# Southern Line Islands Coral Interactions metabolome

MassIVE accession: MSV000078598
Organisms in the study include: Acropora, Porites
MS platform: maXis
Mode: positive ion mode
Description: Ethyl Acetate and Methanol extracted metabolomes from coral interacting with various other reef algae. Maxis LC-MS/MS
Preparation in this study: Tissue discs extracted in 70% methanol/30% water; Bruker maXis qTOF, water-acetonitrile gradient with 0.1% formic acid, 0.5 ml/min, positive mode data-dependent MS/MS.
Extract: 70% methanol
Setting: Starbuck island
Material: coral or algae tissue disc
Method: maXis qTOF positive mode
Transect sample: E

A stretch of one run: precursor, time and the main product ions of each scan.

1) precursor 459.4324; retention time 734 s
MZ, abundance
456.777, 63
445.385, 59
443.344, 87
399.247, 57
394.376, 59
393.207, 56
389.192, 56
381.071, 56
373.286, 63
371.239, 96
320.981, 69
305.139, 56
291.203, 93
275.165, 56
266.147, 56
227.260, 60
177.112, 64
149.137, 60
145.098, 60
123.078, 60
111.011, 72
99.051, 100

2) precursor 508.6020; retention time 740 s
MZ, abundance
506.331, 100
505.333, 62
493.530, 30
492.506, 75
465.512, 35
464.513, 69
445.273, 31
440.248, 28
423.943, 27
394.397, 29
375.178, 27
319.197, 27
296.332, 26
286.311, 44
263.093, 26
256.303, 29
255.284, 39
254.282, 44
237.114, 26
235.023, 27
213.047, 27
109.100, 29

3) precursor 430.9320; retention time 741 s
MZ, abundance
429.333, 18
429.296, 25
428.240, 12
374.261, 12
371.286, 11
371.205, 12
359.166, 12
345.291, 15
322.856, 11
289.204, 16
281.159, 13
263.130, 12
256.104, 14
230.050, 14
226.949, 38
195.097, 13
185.134, 13
181.083, 15
176.969, 14
163.077, 12
158.962, 100
90.976, 21

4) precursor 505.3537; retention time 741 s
MZ, abundance
503.393, 65
503.319, 100
503.284, 94
502.365, 46
447.260, 28
430.211, 26
418.326, 25
417.252, 25
416.240, 25
363.238, 25
359.243, 24
315.177, 24
305.234, 29
291.193, 32
289.172, 25
287.149, 24
277.138, 25
262.140, 24
254.145, 27
239.134, 29
167.027, 24
155.069, 25

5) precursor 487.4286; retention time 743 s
MZ, abundance
485.401, 87
375.341, 55
333.177, 70
321.233, 54
305.219, 93
303.227, 54
292.228, 54
279.155, 70
273.135, 62
253.129, 55
247.092, 56
226.963, 56
217.101, 66
217.029, 61
216.920, 72
195.101, 60
189.093, 63
177.017, 62
175.074, 59
163.072, 100
151.147, 55
137.097, 64

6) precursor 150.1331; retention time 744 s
MZ, abundance
150.135, 33
136.112, 24
135.104, 100
135.088, 34
135.053, 37
134.097, 45
133.075, 40
132.104, 15
123.066, 33
121.078, 47
120.079, 30
119.059, 28
118.051, 33
117.047, 37
106.067, 77
81.077, 37
48.029, 25

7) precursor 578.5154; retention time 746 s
MZ, abundance
576.429, 35
576.373, 41
575.449, 25
575.416, 38
575.384, 39
520.589, 28
492.562, 59
407.276, 30
362.234, 25
293.170, 25
283.316, 53
282.314, 87
254.284, 100
242.922, 43
235.132, 38
226.947, 32
226.252, 25
225.129, 24
219.067, 24
209.113, 38
158.965, 75
123.114, 25

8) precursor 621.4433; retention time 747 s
MZ, abundance
619.935, 42
619.414, 86
619.362, 76
557.382, 54
520.590, 63
517.400, 50
441.313, 42
419.802, 46
378.300, 42
333.130, 42
294.184, 43
284.293, 49
254.281, 63
237.071, 43
226.951, 54
216.920, 100
208.958, 44
195.095, 48
191.181, 42
181.086, 41
158.960, 41
97.100, 59

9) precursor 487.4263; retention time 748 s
MZ, abundance
485.392, 90
485.281, 56
469.304, 53
457.251, 51
429.020, 72
417.359, 62
417.298, 53
401.299, 63
363.292, 47
333.278, 54
291.236, 51
245.140, 48
227.102, 51
179.110, 58
179.075, 56
173.056, 47
165.099, 56
158.968, 78
140.048, 55
125.025, 51
123.046, 100
79.941, 53

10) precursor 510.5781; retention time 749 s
MZ, abundance
508.578, 100
508.329, 11
507.572, 8
507.323, 12
493.542, 12
492.599, 6
465.530, 10
456.404, 7
413.379, 7
381.266, 7
378.284, 6
359.232, 6
355.166, 7
309.088, 7
306.138, 7
283.181, 6
257.118, 7
256.271, 8
173.009, 7
172.115, 7
158.964, 10
132.982, 10

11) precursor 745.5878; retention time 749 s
MZ, abundance
743.605, 94
743.518, 52
743.453, 57
742.664, 43
742.562, 57
741.683, 53
741.596, 41
522.594, 62
496.525, 40
430.915, 71
405.284, 42
393.220, 46
377.262, 44
362.920, 66
349.257, 50
345.092, 44
339.180, 41
295.140, 42
242.920, 66
235.128, 41
226.950, 100
124.041, 40

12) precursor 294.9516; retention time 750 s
MZ, abundance
293.177, 48
293.137, 38
261.168, 22
233.143, 22
231.169, 23
226.954, 27
222.126, 22
217.162, 30
208.104, 20
205.158, 23
187.152, 26
181.121, 25
181.084, 22
173.109, 25
165.050, 19
160.132, 22
158.964, 100
153.863, 25
139.110, 25
125.099, 28
111.010, 30
90.976, 48
